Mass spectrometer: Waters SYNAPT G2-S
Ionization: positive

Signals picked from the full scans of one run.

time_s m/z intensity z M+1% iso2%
39 419.094 1.9e3 - - -
39 375.124 1.8e3 - - -
40 321.000 5.3e3 - - -
40 287.053 4.1e3 - - -
40 391.097 4.1e3 - - -
40 349.088 3.5e3 - - -
40 328.998 2.8e3 - - -
40 325.994 2.4e3 - - -
40 913.456 2.3e3 - - -
40 765.514 2.2e3 - - -
40 929.480 2.2e3 - - -
40 223.050 1.9e3 - - -
40 926.618 1.7e3 - - -
40 321.868 1.4e3 - - -
40 256.034 1.2e3 - - -
40 706.493 1.0e3 - - -
41 238.061 3.8e3 - - -
41 422.595 3.6e3 2 37 -
41 133.542 3.4e3 - - -
41 943.698 2.5e3 - - -
41 341.001 2.5e3 - - -
41 322.996 2.4e3 - - -
41 109.992 2.1e3 - - -
41 170.093 1.8e3 - - -
41 781.399 1.7e3 - - -
41 435.123 1.7e3 - - -
41 225.946 1.7e3 - - -
41 247.061 1.7e3 - - -
41 362.152 1.4e3 - - -
41 226.050 1.4e3 - - -
41 328.066 1.3e3 - - -
41 839.643 1.3e3 - - -
43 249.094 6.5e3 - - -
43 261.999 6.0e3 - - -
43 603.036 6.0e3 - - -
43 605.031 5.4e3 - - -
43 189.979 4.1e3 - - -
43 309.115 3.4e3 - - -
43 196.057 2.8e3 - - -
43 985.709 2.5e3 - - -
43 479.124 2.4e3 2 61 -
43 340.067 2.3e3 - - -
43 607.027 1.8e3 - - -
43 809.527 1.8e3 - - -
43 409.145 1.8e3 - - -
43 216.028 1.8e3 - - -
43 283.083 1.5e3 - - -
43 693.460 1.2e3 - - -
43 974.504 1.1e3 - - -
44 327.002 6.5e3 - - -
44 339.003 6.0e3 - - -
44 393.110 4.5e3 - - -
44 416.077 4.0e3 - - -
44 290.037 2.5e3 - - -
44 869.701 2.2e3 - - -
44 120.075 2.1e3 - - -
44 142.547 1.8e3 - - -
44 281.047 1.7e3 - - -
44 194.036 1.4e3 - - -
44 227.010 1.4e3 - - -
44 693.341 1.2e3 - - -
45 288.039 4.5e3 - - -
45 284.047 4.3e3 - - -
45 299.877 2.9e3 - - -
45 228.082 2.2e3 - - -
45 737.369 1.8e3 - - -
45 414.107 1.7e3 - - -
45 311.030 1.4e3 - - -
45 377.141 1.1e3 - - -
45 114.212 9.9e2 - - -
46 222.020 4.3e3 - - -
46 368.089 2.7e3 - - -
46 208.070 2.5e3 - - -
46 323.030 1.6e3 - - -
46 189.988 1.1e3 - - -
47 224.043 5.3e3 - - -
47 676.399 2.7e3 - - -
47 634.415 1.8e3 - - -
47 807.064 1.3e3 - - -
47 335.129 1.3e3 - - -
47 373.810 1.1e3 - - -
47 682.396 9.9e2 - - -
48 393.106 3.8e3 - - -
48 370.660 2.3e3 - - -
48 376.652 1.7e3 - - -
48 562.481 1.7e3 - - -
48 250.095 1.6e3 - - -
48 560.484 1.6e3 - - -
48 766.306 1.5e3 - - -
48 326.008 1.4e3 - - -
48 433.074 1.3e3 - - -
48 377.085 1.3e3 - - -
48 434.076 1.2e3 - - -
48 251.092 1.2e3 - - -
48 1010.064 1.1e3 - - -
48 638.406 1.0e3 - - -
49 374.654 3.9e3 - - -
49 958.150 3.4e3 - - -
49 187.990 2.9e3 - - -
49 962.147 2.8e3 - - -
49 301.874 2.4e3 - - -
49 316.023 2.3e3 - - -
49 696.364 2.1e3 - - -
49 1008.078 2.0e3 - - -
49 824.262 2.0e3 - - -
49 810.283 1.7e3 - - -
49 662.423 1.7e3 - - -
49 356.684 1.7e3 - - -
49 712.340 1.7e3 - - -
49 450.583 1.7e3 - - -
49 520.522 1.6e3 - - -
49 970.130 1.6e3 - - -
49 706.352 1.5e3 - - -
49 998.104 1.5e3 - - -
49 828.258 1.5e3 - - -
49 926.203 1.4e3 - - -
49 840.239 1.3e3 - - -
49 524.517 1.3e3 - - -
49 358.679 1.3e3 - - -
49 375.807 1.3e3 - - -
49 482.557 1.2e3 - - -
49 600.473 1.2e3 - - -
49 632.420 1.2e3 - - -
49 1012.078 1.2e3 - - -
49 506.545 1.1e3 - - -
49 904.190 1.0e3 - - -
49 188.826 1.0e3 - - -
49 186.829 9.9e2 - - -
50 321.017 4.9e3 - - -
50 372.657 4.3e3 - - -
50 452.606 4.0e3 - - -
50 466.583 3.8e3 - - -
50 992.096 3.7e3 - - -
50 956.153 3.4e3 - - -
50 446.589 3.0e3 - - -
50 484.554 3.0e3 - - -
50 448.588 2.7e3 - - -
50 261.922 2.4e3 - - -
50 430.615 2.1e3 - - -
50 708.346 2.1e3 - - -
50 263.919 2.1e3 - - -
50 826.263 2.0e3 - - -
50 290.052 2.0e3 - - -
50 616.440 1.8e3 - - -
50 432.079 1.7e3 - - -
50 432.612 1.6e3 - - -
50 444.592 1.6e3 - - -
50 542.513 1.6e3 - - -
50 698.365 1.5e3 - - -
50 522.518 1.5e3 - - -
50 986.106 1.5e3 - - -
50 114.176 1.4e3 - - -
50 528.534 1.4e3 - - -
50 770.300 1.4e3 - - -
50 736.353 1.4e3 - - -
50 558.486 1.3e3 - - -
50 844.237 1.3e3 - - -
50 826.419 1.3e3 - - -
50 748.333 1.3e3 - - -
50 354.686 1.2e3 - - -
50 902.191 1.1e3 - - -
50 1004.084 1.1e3 - - -
50 756.321 8.8e2 - - -
51 262.758 6.0e3 - - -
51 114.111 3.6e3 - - -
51 972.127 3.5e3 - - -
51 990.102 3.1e3 - - -
51 486.551 3.0e3 - - -
51 384.014 2.2e3 - - -
51 996.093 2.0e3 - - -
51 942.180 2.0e3 - - -
51 324.711 1.7e3 - - -
51 285.071 1.7e3 - - -
51 394.648 1.4e3 - - -
51 530.532 1.4e3 - - -
51 504.547 1.4e3 - - -
51 897.586 1.4e3 - - -
51 927.598 1.4e3 - - -
51 1001.532 1.4e3 - - -
51 898.196 1.3e3 - - -
51 841.424 1.1e3 - - -
51 332.556 1.1e3 - - -
51 954.161 1.1e3 - - -
51 114.183 1.1e3 - - -
51 753.465 9.0e2 - - -
51 114.272 9.0e2 - - -
52 338.687 6.7e3 - - -
52 260.761 5.0e3 - - -
52 976.122 4.4e3 - - -
52 454.603 4.1e3 - - -
52 960.150 4.0e3 - - -
52 322.713 3.9e3 - - -
52 694.374 3.6e3 - - -
52 678.394 3.1e3 - - -
52 1101.713 2.3e3 - - -
52 964.144 2.3e3 - - -
52 944.175 2.1e3 - - -
52 474.572 2.1e3 - - -
52 488.549 2.0e3 - - -
52 988.104 1.9e3 - - -
52 750.329 1.9e3 - - -
52 604.462 1.7e3 - - -
52 1133.591 1.6e3 - - -
52 304.742 1.5e3 - - -
52 754.330 1.4e3 - - -
52 1197.922 1.3e3 - - -
52 940.169 1.2e3 - - -
52 585.281 1.2e3 - - -
52 114.126 1.1e3 - - -
52 750.521 1.1e3 - - -
52 1090.565 9.5e2 - - -
52 805.419 8.3e2 - - -
53 334.693 6.0e3 - - -
53 318.719 3.8e3 - - -
53 692.373 3.6e3 - - -
53 978.121 3.5e3 - - -
53 264.755 3.2e3 - - -
53 994.096 2.8e3 - - -
53 340.684 2.7e3 - - -
53 752.330 2.2e3 - - -
53 116.071 2.0e3 - - -
53 168.077 1.8e3 - - -
53 940.182 1.6e3 - - -
53 844.225 1.5e3 - - -
53 765.381 1.3e3 - - -
53 458.599 1.3e3 - - -
53 978.105 1.3e3 - - -
53 884.218 1.2e3 - - -
53 248.782 1.2e3 - - -
53 900.197 1.2e3 - - -
53 980.134 1.1e3 - - -
53 636.407 1.1e3 - - -
53 916.169 1.1e3 - - -
53 886.216 1.1e3 - - -
53 410.622 1.0e3 - - -
53 717.365 9.8e2 - - -
53 928.204 9.3e2 - - -
53 966.137 9.2e2 - - -
53 1073.569 9.2e2 - - -
53 114.096 9.0e2 - - -
54 320.716 6.8e3 - - -
54 974.128 4.1e3 - - -
54 694.368 3.9e3 - - -
54 678.399 2.9e3 - - -
54 456.601 2.7e3 - - -
54 400.968 2.5e3 - - -
54 980.116 2.2e3 - - -
54 618.441 2.2e3 - - -
54 690.376 2.2e3 - - -
54 450.608 2.0e3 - - -
54 544.509 1.9e3 - - -
54 660.421 1.9e3 - - -
54 546.508 1.8e3 - - -
54 768.302 1.7e3 - - -
54 878.258 1.6e3 - - -
54 286.100 1.4e3 - - -
54 1181.948 1.2e3 - - -
54 436.632 9.5e2 - - -
54 336.062 7.6e2 - - -
55 472.574 5.2e3 - - -
55 115.063 4.0e3 - - -
55 674.399 2.1e3 - - -
55 244.787 1.9e3 - - -
55 946.172 1.7e3 - - -
55 332.622 1.5e3 - - -
55 660.430 1.4e3 - - -
55 396.645 1.3e3 - - -
55 738.357 1.2e3 - - -
55 904.180 8.8e2 - - -
55 332.444 8.3e2 - - -
56 284.064 4.6e3 - - -
56 1172.333 4.0e3 - - -
56 990.094 2.4e3 - - -
56 602.468 1.8e3 - - -
56 1001.511 1.5e3 - - -
57 1045.552 1.9e3 - - -
58 132.077 3.2e3 - - -
58 228.098 2.3e3 - - -
58 958.137 1.2e3 - - -
58 970.652 1.0e3 - - -
58 114.165 9.6e2 - - -
58 1062.562 9.4e2 - - -
58 677.448 8.1e2 - - -
58 810.255 8.0e2 - - -
58 366.409 8.0e2 - - -
58 584.489 7.0e2 - - -
58 1010.078 6.8e2 - - -
59 223.004 1.3e3 - - -
59 332.703 1.2e3 - - -
59 1029.530 9.9e2 - - -
60 1015.656 8.2e2 - - -
61 1101.729 2.7e3 1 50 -
61 809.538 1.5e3 - - -
61 753.474 1.4e3 - - -
61 332.662 9.8e2 - - -
63 838.258 5.6e3 1 46 -
63 1173.333 4.8e3 1 48 -
63 104.071 4.4e3 - - -
63 114.241 9.9e2 - - -
64 173.043 5.1e3 - - -
64 395.151 2.9e3 - - -
64 1089.584 1.4e3 - - -
64 332.429 1.3e3 - - -
64 585.287 1.2e3 - - -
64 794.541 1.1e3 - - -
65 337.089 6.6e3 - - -
65 133.050 5.9e3 - - -
65 214.069 5.4e3 - - -
65 156.066 5.1e3 - - -
65 1098.238 5.0e3 1 41 -
65 230.042 4.4e3 - - -
65 321.114 4.0e3 - - -
65 411.126 2.7e3 - - -
65 126.055 2.6e3 - - -
65 1081.255 2.4e3 - - -
66 115.039 6.7e3 - - -
66 427.156 5.9e3 - - -
66 228.087 4.6e3 - - -
66 468.146 4.4e3 - - -
66 210.076 3.2e3 - - -
66 114.055 2.6e3 - - -
66 403.366 2.4e3 - - -
66 436.139 2.3e3 - - -
66 535.467 1.9e3 - - -
66 192.087 1.9e3 - - -
66 850.781 1.6e3 - - -
66 796.734 1.4e3 - - -
66 1189.768 1.4e3 - - -
66 793.550 1.4e3 - - -
66 437.139 1.4e3 - - -
66 332.493 1.2e3 - - -
67 843.250 3.2e3 - - -
67 385.010 2.9e3 - - -
67 822.747 1.9e3 - - -
67 172.058 1.7e3 - - -
67 810.751 1.6e3 - - -
67 926.636 1.3e3 - - -
67 309.279 1.3e3 - - -
67 249.028 1.2e3 - - -
67 794.722 1.2e3 - - -
67 904.825 1.1e3 - - -
68 848.763 1.8e3 - - -
68 552.504 1.6e3 - - -
68 820.737 1.1e3 - - -
69 1130.318 2.3e3 - - -
69 760.453 1.6e3 - - -
69 408.361 1.3e3 - - -
69 832.632 1.3e3 - - -
70 332.660 1.8e3 - - -
70 1169.852 1.2e3 - - -
70 1156.690 1.2e3 - - -
71 478.110 4.5e3 - - -
71 164.129 4.1e3 - - -
71 1036.770 2.6e3 - - -
71 282.051 1.7e3 - - -
71 816.631 1.6e3 - - -
71 678.472 1.5e3 - - -
71 740.457 1.5e3 - - -
71 807.540 1.3e3 - - -
72 1054.283 3.2e3 - - -
72 817.640 2.2e3 - - -
72 346.058 1.9e3 - - -
72 1036.758 1.9e3 - - -
72 1008.734 1.8e3 - - -
72 986.709 1.7e3 - - -
72 920.673 1.4e3 - - -
73 420.156 6.0e3 - - -
73 792.220 4.9e3 - - -
73 527.189 4.3e3 - - -
73 453.082 3.5e3 - - -
73 904.689 3.3e3 - - -
73 1128.312 2.3e3 - - -
73 289.048 2.1e3 - - -
73 1081.801 2.0e3 - - -
73 929.717 1.7e3 - - -
73 920.558 1.7e3 - - -
73 1040.631 1.6e3 - - -
73 965.710 1.4e3 - - -
73 768.303 1.3e3 - - -
73 689.195 1.1e3 - - -
74 363.142 5.5e3 - - -
74 1055.291 4.0e3 - - -
74 247.137 3.5e3 - - -
74 378.119 3.4e3 - - -
74 992.746 3.1e3 - - -
74 409.146 2.1e3 - - -
74 620.437 2.0e3 - - -
74 395.075 2.0e3 - - -
74 171.063 1.9e3 - - -
74 1000.693 1.9e3 - - -
74 943.699 1.7e3 - - -
74 656.527 1.6e3 - - -
75 1056.290 4.3e3 - - -
75 423.106 3.4e3 - - -
75 351.105 3.1e3 - - -
75 367.103 2.7e3 - - -
75 479.097 2.6e3 - - -
75 980.591 2.6e3 - - -
75 130.062 2.5e3 - - -
75 710.347 2.3e3 - - -
